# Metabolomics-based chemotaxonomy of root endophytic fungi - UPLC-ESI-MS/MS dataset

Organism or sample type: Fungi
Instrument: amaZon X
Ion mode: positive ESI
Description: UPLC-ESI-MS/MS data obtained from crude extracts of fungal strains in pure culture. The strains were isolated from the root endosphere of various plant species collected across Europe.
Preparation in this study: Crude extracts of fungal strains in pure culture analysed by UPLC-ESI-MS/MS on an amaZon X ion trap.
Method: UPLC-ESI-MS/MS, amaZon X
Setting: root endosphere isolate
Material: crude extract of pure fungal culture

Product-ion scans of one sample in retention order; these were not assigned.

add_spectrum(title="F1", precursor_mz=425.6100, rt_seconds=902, msms={407.290: 100, 389.146: 67, 377.272: 38, 265.990: 37, 379.253: 36, 145.115: 27, 169.208: 25, 207.084: 25, 408.253: 25, 367.369: 23, 409.122: 22, 323.117: 22, 239.039: 20, 371.241: 19, 283.332: 18, 367.096: 18, 335.082: 18, 161.147: 17, 147.053: 15, 184.146: 14, 327.397: 13, 243.021: 13})

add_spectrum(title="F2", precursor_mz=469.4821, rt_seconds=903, msms={426.299: 100, 418.711: 52, 433.219: 48, 452.477: 39, 339.210: 37, 327.678: 32, 450.838: 31, 237.053: 30, 369.991: 28, 221.835: 27, 210.115: 27, 172.897: 27, 341.148: 26, 412.804: 26, 451.437: 26, 335.270: 24, 409.148: 23, 169.977: 23, 372.200: 23, 283.047: 22, 243.084: 21, 434.397: 21})

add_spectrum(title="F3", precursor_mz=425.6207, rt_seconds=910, msms={407.272: 100, 367.293: 51, 408.295: 33, 365.041: 20, 366.294: 19, 368.275: 19, 395.396: 19, 315.054: 17, 213.037: 16, 270.084: 14, 350.314: 14, 299.189: 13, 255.091: 13, 319.296: 13, 239.053: 13, 357.169: 13, 161.064: 12, 375.290: 12, 211.071: 12, 268.138: 11, 148.153: 11, 381.237: 11})

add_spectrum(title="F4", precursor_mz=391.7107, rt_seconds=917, msms={266.130: 100, 265.116: 98, 372.344: 52, 267.151: 46, 148.984: 44, 173.087: 35, 321.260: 24, 373.261: 24, 268.132: 23, 251.088: 21, 279.000: 19, 134.061: 18, 167.007: 16, 374.303: 11, 223.043: 11, 130.163: 10, 278.232: 9, 213.150: 9, 195.071: 9, 169.069: 8, 307.202: 8, 293.019: 8})

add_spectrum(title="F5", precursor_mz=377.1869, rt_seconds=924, msms={251.134: 100, 293.184: 97, 249.116: 58, 307.250: 42, 253.158: 40, 283.214: 26, 195.090: 23, 183.131: 20, 197.107: 20, 209.064: 19, 157.086: 19, 250.145: 19, 294.127: 17, 297.291: 17, 252.137: 16, 227.111: 16, 265.141: 16, 223.101: 15, 213.105: 13, 279.147: 13, 155.087: 11, 199.098: 11})

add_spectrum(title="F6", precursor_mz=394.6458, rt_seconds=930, msms={134.111: 100, 323.213: 37, 322.254: 32, 135.082: 10, 282.159: 9, 324.208: 8})

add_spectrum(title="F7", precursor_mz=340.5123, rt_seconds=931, msms={102.068: 100, 200.151: 65, 284.247: 56, 201.139: 50, 228.146: 50, 144.053: 49, 116.097: 41, 257.135: 39, 186.133: 35, 242.136: 28, 270.266: 25, 178.116: 25, 100.055: 22, 256.284: 21, 271.243: 16, 214.053: 16, 279.334: 16, 312.241: 13, 113.994: 12, 149.049: 11, 158.175: 10, 125.053: 10})

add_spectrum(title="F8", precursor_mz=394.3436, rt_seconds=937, msms={268.145: 100, 269.124: 37, 134.054: 26, 267.158: 21, 335.297: 18, 323.272: 11, 199.109: 10, 211.123: 9, 251.159: 8, 322.299: 7, 270.151: 7, 225.110: 6, 265.115: 6, 336.224: 6, 171.063: 6, 309.167: 5, 375.214: 5, 235.145: 4})

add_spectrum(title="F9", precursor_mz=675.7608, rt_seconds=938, msms={541.309: 100, 419.162: 55, 542.311: 22, 420.159: 21, 491.209: 20, 263.050: 13, 543.317: 11, 336.066: 9, 549.255: 7, 284.970: 7, 616.335: 6, 642.147: 6, 601.655: 5, 517.459: 5, 337.134: 5, 236.084: 5, 563.220: 5, 656.898: 5, 574.335: 5, 209.116: 5, 587.178: 4, 657.336: 4})

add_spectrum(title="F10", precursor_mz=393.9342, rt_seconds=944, msms={268.162: 100, 134.098: 62, 269.146: 39, 323.217: 27, 322.188: 24, 267.167: 23, 335.274: 16, 199.057: 12, 375.223: 8, 309.117: 7, 291.187: 7, 211.117: 6, 282.147: 6, 336.312: 6, 251.133: 5, 270.138: 4, 283.215: 4, 225.107: 4, 253.125: 4})

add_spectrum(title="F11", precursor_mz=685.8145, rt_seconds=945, msms={612.448: 100, 429.428: 96, 640.311: 85, 439.335: 77, 511.116: 74, 615.331: 71, 626.565: 65, 680.709: 62, 253.835: 62, 597.269: 58, 682.867: 53, 375.209: 51, 442.209: 47, 405.136: 46, 615.539: 44, 667.500: 37, 494.491: 36, 572.241: 32, 324.209: 32, 330.866: 30, 616.438: 29, 617.373: 26})

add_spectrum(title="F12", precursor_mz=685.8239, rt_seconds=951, msms={515.324: 100, 431.154: 63, 640.348: 54, 641.327: 42, 616.363: 41, 467.491: 39, 531.272: 30, 640.150: 29, 431.364: 28, 619.304: 27, 618.511: 24, 617.518: 20, 282.116: 20, 535.303: 19, 432.303: 18, 419.147: 18, 416.055: 18, 656.991: 17, 514.178: 17, 529.303: 16, 428.287: 16, 503.116: 15})

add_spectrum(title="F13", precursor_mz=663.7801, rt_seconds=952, msms={607.333: 100, 551.303: 76, 552.263: 29, 608.298: 26, 495.271: 20, 496.316: 17, 497.261: 8, 549.253: 7, 553.322: 6, 336.141: 5, 550.290: 4})

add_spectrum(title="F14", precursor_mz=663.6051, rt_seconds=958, msms={607.329: 100, 551.260: 82, 549.296: 50, 336.165: 41, 552.274: 34, 495.252: 27, 608.359: 23, 550.292: 18, 496.261: 12, 449.208: 10, 337.138: 8, 489.312: 8, 218.051: 6, 481.217: 5, 490.450: 5, 405.269: 4})

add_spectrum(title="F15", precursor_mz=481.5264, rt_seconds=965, msms={355.186: 100, 356.194: 28, 325.182: 17})

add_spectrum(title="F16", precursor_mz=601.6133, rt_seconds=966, msms={349.166: 100, 459.293: 17, 350.171: 11, 415.287: 7, 467.210: 7, 461.323: 7, 585.127: 6, 545.293: 6, 319.214: 6, 317.118: 5, 460.462: 5, 599.303: 5, 529.388: 5, 403.283: 4, 489.178: 4})

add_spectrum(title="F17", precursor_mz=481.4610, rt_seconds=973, msms={355.173: 100, 283.138: 81, 239.120: 41, 465.323: 25, 356.163: 22, 325.186: 18, 435.239: 16, 407.284: 15, 465.003: 11, 463.349: 11, 464.356: 8, 453.265: 8, 210.115: 8, 177.066: 6, 226.252: 6, 432.332: 5, 470.866: 5, 334.678: 5, 240.050: 5, 408.295: 5, 297.056: 5, 462.402: 5})

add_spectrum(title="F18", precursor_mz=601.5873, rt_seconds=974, msms={349.162: 100, 599.436: 26, 415.246: 22, 459.316: 19, 319.191: 16, 412.338: 16, 318.283: 16, 557.296: 13, 554.722: 12, 583.340: 12, 350.213: 12, 540.369: 11, 331.163: 9, 533.418: 9, 532.302: 8, 543.475: 8, 490.334: 8, 553.522: 8, 291.084: 8, 374.181: 8, 545.385: 8, 556.488: 8})

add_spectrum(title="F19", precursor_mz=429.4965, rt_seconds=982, msms={165.054: 100, 411.325: 45, 401.290: 44, 163.066: 44, 205.060: 25, 191.079: 23, 261.111: 23, 149.112: 18, 311.306: 16, 410.263: 15, 218.997: 14, 175.107: 14, 166.052: 11, 164.097: 11, 402.371: 10, 177.020: 9, 409.310: 9, 178.068: 9, 359.215: 9, 412.344: 9, 373.259: 8, 362.852: 8})

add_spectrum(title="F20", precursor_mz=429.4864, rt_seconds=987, msms={261.063: 100, 311.309: 87, 411.256: 71, 362.838: 71, 226.834: 65, 165.056: 53, 309.306: 44, 410.250: 41, 412.444: 35, 271.146: 32, 163.156: 30, 413.292: 28, 233.194: 25, 401.262: 24, 342.207: 24, 287.131: 23, 190.053: 23, 399.272: 23, 203.153: 22, 316.227: 22, 300.189: 21, 369.175: 20})

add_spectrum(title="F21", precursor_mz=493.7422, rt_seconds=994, msms={381.229: 100, 382.235: 22, 269.076: 17})

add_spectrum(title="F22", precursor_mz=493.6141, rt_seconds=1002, msms={381.249: 100, 382.252: 28, 269.133: 11, 475.230: 6})

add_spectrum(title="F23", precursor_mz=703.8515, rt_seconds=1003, msms={569.340: 100, 419.177: 76, 263.116: 21, 570.401: 13, 420.107: 13, 525.353: 10, 691.991: 10, 391.130: 7, 635.448: 7, 656.104: 7, 577.309: 6, 578.209: 6, 636.493: 5, 571.411: 5, 634.366: 5, 682.084: 5, 585.085: 4, 243.146: 4, 685.435: 4, 489.053: 4})

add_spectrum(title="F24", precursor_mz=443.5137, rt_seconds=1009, msms={261.077: 100, 308.796: 18, 425.167: 12, 275.112: 11, 397.225: 10, 427.241: 9, 399.260: 9, 385.252: 8, 426.378: 8, 424.451: 7, 316.088: 7, 204.022: 6, 262.163: 6, 318.397: 6, 403.033: 6, 216.138: 5, 385.711: 5, 306.251: 5, 234.240: 5, 306.855: 5, 425.433: 5, 341.116: 5})

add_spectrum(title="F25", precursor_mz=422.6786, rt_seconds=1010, msms={336.238: 100, 337.243: 39, 134.080: 30, 148.106: 15, 195.106: 15, 296.177: 12, 350.245: 10, 322.270: 9, 338.234: 8, 135.103: 7, 351.223: 5, 377.214: 4, 323.253: 4})

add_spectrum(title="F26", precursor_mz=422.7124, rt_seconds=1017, msms={336.253: 100, 337.265: 33, 134.094: 16, 350.264: 12, 148.066: 9, 351.260: 9, 322.236: 8, 195.099: 6, 296.277: 6, 338.237: 4})

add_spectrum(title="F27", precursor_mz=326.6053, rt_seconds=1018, msms={186.218: 100, 187.178: 12, 184.178: 5})

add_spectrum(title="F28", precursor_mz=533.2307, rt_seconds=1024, msms={195.054: 100, 531.382: 93, 251.091: 26, 349.127: 24, 339.277: 9, 489.324: 8, 475.191: 6, 496.397: 6, 361.268: 6, 350.121: 6, 375.053: 5})

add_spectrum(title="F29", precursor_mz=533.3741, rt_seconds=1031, msms={531.349: 100, 195.082: 62, 349.121: 24, 251.016: 24, 339.298: 17, 513.429: 9, 514.388: 8, 343.168: 6, 361.369: 6, 252.121: 6, 503.125: 5, 515.261: 5, 516.201: 4, 483.448: 4, 192.222: 4, 500.366: 4})

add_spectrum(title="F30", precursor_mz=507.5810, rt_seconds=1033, msms={195.051: 100, 251.062: 69, 313.306: 17, 491.253: 15, 421.277: 14, 349.115: 14, 251.993: 12, 275.121: 12, 350.192: 10, 457.441: 10, 196.099: 10, 193.004: 9, 345.084: 9, 394.354: 9, 339.193: 9, 243.106: 9, 381.134: 8, 447.123: 8, 417.398: 7, 456.897: 7, 505.397: 7, 376.334: 6})

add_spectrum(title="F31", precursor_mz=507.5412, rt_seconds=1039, msms={195.058: 100, 251.075: 74, 299.144: 29, 349.101: 22, 350.128: 22, 381.165: 19, 313.285: 18, 505.260: 17, 281.328: 15, 252.110: 14, 421.206: 12, 253.271: 11, 488.542: 10, 462.127: 10, 196.061: 9, 491.483: 8, 286.095: 7, 282.191: 7, 256.276: 7, 389.195: 7, 358.209: 7, 466.336: 7})

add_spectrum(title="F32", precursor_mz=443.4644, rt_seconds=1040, msms={261.078: 100, 226.826: 12, 441.268: 11, 426.346: 10, 398.239: 9, 397.322: 8, 423.416: 7, 399.248: 7, 275.096: 7, 217.065: 7, 424.372: 6, 308.811: 6, 337.085: 5, 425.142: 5, 413.131: 5, 407.210: 5, 274.222: 5, 245.284: 5, 213.164: 5, 224.866: 4, 330.305: 4, 363.366: 4})

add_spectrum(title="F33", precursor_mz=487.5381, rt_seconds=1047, msms={305.126: 100, 471.271: 16, 470.501: 11, 441.255: 10, 243.167: 9, 469.224: 7, 446.897: 7, 357.326: 7, 231.081: 7, 189.089: 6, 472.231: 5, 429.130: 5, 437.472: 5, 273.070: 5, 439.455: 5, 341.204: 5, 457.236: 5, 399.315: 4, 443.285: 4, 375.178: 4, 149.043: 4, 468.273: 4})

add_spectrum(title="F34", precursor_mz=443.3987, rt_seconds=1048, msms={261.082: 100, 426.385: 19, 262.047: 18, 425.288: 14, 331.095: 14, 427.280: 10, 397.100: 9, 423.232: 8, 275.040: 8, 357.308: 8, 381.414: 8, 386.182: 8, 301.039: 7, 399.294: 7, 332.241: 7, 248.178: 6, 164.107: 5, 341.030: 5, 260.745: 5, 245.213: 5, 306.785: 5, 424.114: 5})

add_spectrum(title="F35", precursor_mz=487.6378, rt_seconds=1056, msms={305.092: 100, 471.242: 23, 357.962: 18, 431.351: 16, 441.263: 16, 177.089: 14, 271.173: 14, 480.303: 14, 469.175: 13, 319.142: 13, 439.474: 12, 306.103: 12, 349.147: 11, 163.067: 11, 339.181: 11, 388.147: 10, 375.220: 10, 442.396: 10, 219.071: 10, 203.104: 9, 409.333: 9, 437.324: 9})

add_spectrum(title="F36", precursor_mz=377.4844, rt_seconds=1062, msms={293.203: 100, 251.159: 39, 253.123: 25, 294.167: 22, 307.211: 22, 283.215: 17, 297.222: 15, 213.130: 13, 227.144: 13, 197.098: 11, 155.087: 11, 195.118: 10, 225.118: 10, 237.139: 9, 311.066: 8, 279.178: 8, 183.054: 7, 269.233: 7, 335.216: 7, 321.202: 6, 254.227: 6, 308.752: 6})

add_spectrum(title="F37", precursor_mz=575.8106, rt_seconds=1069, msms={235.075: 100, 291.146: 94, 405.241: 18, 529.298: 18, 393.161: 17, 557.554: 15, 341.307: 14, 363.302: 13, 556.333: 11, 236.017: 11, 530.852: 11, 532.940: 10, 554.878: 10, 557.177: 10, 539.402: 9, 558.253: 9, 546.255: 9, 531.261: 8, 345.844: 8, 292.097: 8, 337.098: 7, 221.034: 7})

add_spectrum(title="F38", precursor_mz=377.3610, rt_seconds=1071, msms={293.188: 100, 251.138: 44, 308.843: 28, 195.135: 22, 253.134: 20, 199.086: 18, 249.111: 16, 252.074: 16, 291.229: 15, 238.811: 14, 197.066: 14, 213.163: 12, 207.116: 11, 368.054: 11, 360.246: 11, 227.129: 10, 158.947: 10, 335.169: 10, 225.162: 10, 159.131: 10, 211.021: 10, 123.034: 9})

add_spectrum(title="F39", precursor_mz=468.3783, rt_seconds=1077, msms={339.162: 100, 337.127: 98, 299.186: 54, 433.261: 52, 328.199: 52, 327.195: 49, 326.166: 49, 426.295: 48, 433.773: 42, 335.111: 41, 405.204: 39, 385.240: 39, 419.246: 39, 392.758: 36, 432.780: 36, 412.224: 34, 413.302: 31, 376.229: 30, 391.212: 28, 338.152: 28, 340.159: 27, 399.225: 27})

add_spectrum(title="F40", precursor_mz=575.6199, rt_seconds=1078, msms={291.064: 100, 235.081: 83, 292.134: 35, 546.603: 24, 341.384: 23, 554.092: 20, 447.219: 16, 319.351: 15, 363.195: 14, 405.277: 13, 521.867: 12, 556.541: 12, 555.639: 11, 175.194: 11, 573.548: 11, 257.063: 11, 558.396: 11, 553.022: 10, 498.461: 10, 528.754: 10, 508.059: 10, 567.462: 10})

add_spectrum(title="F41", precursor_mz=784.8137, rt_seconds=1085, msms={599.391: 100, 752.430: 84, 721.511: 82, 643.501: 79, 505.411: 63, 732.011: 60, 502.292: 58, 522.443: 54, 765.642: 51, 780.266: 46, 399.084: 45, 781.459: 45, 766.627: 45, 767.585: 44, 640.866: 44, 337.062: 43, 600.594: 43, 758.556: 43, 715.348: 42, 725.490: 42, 695.835: 42, 748.121: 41})

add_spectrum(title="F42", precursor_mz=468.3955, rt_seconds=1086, msms={337.124: 100, 339.134: 94, 419.293: 63, 433.736: 61, 327.203: 60, 335.145: 58, 299.264: 54, 338.183: 46, 405.282: 44, 326.144: 44, 413.293: 43, 326.684: 42, 432.880: 40, 392.234: 40, 425.279: 39, 398.235: 39, 341.127: 33, 419.749: 32, 426.285: 31, 300.251: 28, 385.208: 28, 412.210: 28})

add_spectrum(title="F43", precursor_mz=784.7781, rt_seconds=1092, msms={600.537: 100, 643.358: 97, 643.610: 91, 763.758: 90, 740.367: 78, 598.508: 72, 599.415: 70, 644.482: 66, 502.378: 59, 504.340: 56, 522.364: 54, 530.469: 53, 749.503: 53, 736.360: 52, 780.443: 51, 747.695: 49, 722.317: 48, 783.116: 46, 766.741: 45, 701.244: 44, 739.526: 43, 767.388: 42})

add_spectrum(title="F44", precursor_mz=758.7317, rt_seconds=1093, msms={739.374: 100, 737.582: 51, 665.245: 43, 740.828: 42, 734.368: 40, 718.520: 39, 665.433: 39, 664.389: 36, 475.241: 35, 738.749: 35, 738.537: 34, 320.074: 33, 481.116: 33, 699.199: 32, 741.648: 31, 298.989: 31, 726.075: 31, 573.529: 31, 710.418: 30, 601.502: 30, 717.360: 29, 591.014: 29})

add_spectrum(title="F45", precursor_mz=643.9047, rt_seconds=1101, msms={359.241: 100, 613.084: 81, 585.297: 73, 521.492: 70, 624.322: 69, 621.904: 68, 622.184: 65, 625.600: 64, 625.958: 61, 606.967: 57, 635.719: 56, 621.113: 56, 545.280: 54, 625.096: 54, 626.542: 54, 543.926: 52, 622.879: 45, 429.336: 45, 623.339: 44, 596.153: 43, 363.194: 43, 444.992: 41})

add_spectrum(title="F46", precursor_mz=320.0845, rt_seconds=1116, msms={290.096: 100, 161.963: 30, 301.113: 21, 291.858: 14, 291.140: 13, 191.957: 11, 297.772: 10, 283.076: 9, 295.842: 9, 290.819: 9, 179.928: 8, 269.049: 7, 300.876: 7, 274.001: 7, 189.989: 7, 270.135: 6, 244.118: 6, 160.987: 6, 287.046: 6, 288.080: 6, 305.897: 5, 286.163: 5})

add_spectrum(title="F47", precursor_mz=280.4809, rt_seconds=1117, msms={180.023: 100, 182.050: 16, 248.051: 11, 153.020: 7, 261.048: 7, 181.022: 6, 276.778: 6, 184.004: 5, 205.079: 5, 237.992: 4, 262.141: 4, 252.093: 4, 149.975: 4})

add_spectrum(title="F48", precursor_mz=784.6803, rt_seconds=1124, msms={752.297: 100, 751.083: 89, 724.285: 86, 683.603: 86, 738.474: 84, 684.436: 72, 737.429: 67, 653.079: 65, 623.428: 64, 762.859: 61, 737.988: 61, 744.202: 61, 741.716: 60, 638.912: 59, 685.872: 59, 714.554: 58, 692.090: 58, 690.694: 55, 766.006: 54, 659.585: 51, 692.719: 50, 593.867: 50})

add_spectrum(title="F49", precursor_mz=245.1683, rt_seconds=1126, msms={172.976: 100, 215.148: 28, 217.058: 21, 120.098: 14, 201.894: 11, 226.063: 8, 187.178: 8, 201.037: 6, 219.856: 5, 226.867: 5, 210.803: 5, 170.994: 5, 135.022: 4, 229.853: 4, 216.130: 4, 221.021: 4})

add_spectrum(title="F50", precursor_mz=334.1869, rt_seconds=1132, msms={278.021: 100, 212.045: 87, 316.104: 82, 314.067: 77, 234.847: 56, 291.040: 53, 245.961: 52, 236.026: 52, 224.067: 49, 276.099: 47, 263.887: 46, 174.134: 45, 316.992: 43, 237.966: 42, 237.020: 40, 260.040: 36, 314.693: 35, 328.133: 35, 289.975: 34, 288.018: 33, 226.918: 33, 330.162: 32})

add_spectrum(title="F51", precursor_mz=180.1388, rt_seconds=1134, msms={159.923: 100, 160.893: 16, 158.882: 7, 171.053: 6, 161.870: 6, 120.020: 6, 116.053: 5, 171.837: 5, 177.992: 4})

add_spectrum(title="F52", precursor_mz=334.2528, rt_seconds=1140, msms={314.100: 100, 328.096: 80, 224.014: 65, 237.999: 59, 290.025: 52, 210.042: 51, 278.026: 48, 316.034: 47, 288.831: 42, 315.134: 39, 249.976: 35, 310.082: 34, 329.053: 34, 306.916: 34, 211.971: 31, 292.021: 30, 285.133: 29, 305.009: 27, 286.009: 27, 311.977: 26, 235.900: 26, 236.942: 26})

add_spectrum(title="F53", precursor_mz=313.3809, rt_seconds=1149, msms={109.126: 100, 257.242: 77, 123.116: 61, 297.235: 49, 139.126: 48, 239.216: 45, 237.190: 29, 165.201: 29, 301.746: 29, 258.062: 29, 275.085: 28, 173.154: 28, 296.175: 27, 121.084: 26, 291.303: 25, 308.867: 24, 294.210: 23, 113.114: 23, 227.084: 22, 277.186: 22, 251.178: 21, 100.066: 20})

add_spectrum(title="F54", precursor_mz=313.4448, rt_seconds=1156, msms={123.167: 100, 109.057: 68, 239.096: 62, 257.227: 52, 137.085: 42, 294.182: 33, 271.147: 28, 162.959: 21, 103.112: 21, 295.089: 20, 222.272: 19, 293.817: 18, 282.147: 18, 295.269: 18, 153.053: 16, 159.116: 16, 190.147: 16, 165.000: 15, 229.991: 15, 277.120: 15, 285.138: 14, 265.959: 14})

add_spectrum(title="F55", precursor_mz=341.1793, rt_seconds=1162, msms={285.239: 100, 137.133: 59, 123.142: 55, 321.093: 39, 266.160: 38, 279.177: 38, 247.132: 37, 322.206: 34, 322.382: 29, 248.742: 27, 125.126: 27, 233.152: 26, 121.158: 25, 177.103: 25, 248.084: 25, 172.836: 25, 227.051: 24, 313.241: 23, 278.866: 23, 122.866: 22, 109.106: 20, 305.303: 19})

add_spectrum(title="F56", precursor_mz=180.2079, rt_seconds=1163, msms={159.950: 100, 160.916: 57, 147.999: 22, 177.783: 16, 152.992: 13, 161.854: 10, 159.110: 8, 158.931: 7, 177.083: 5, 151.990: 4})
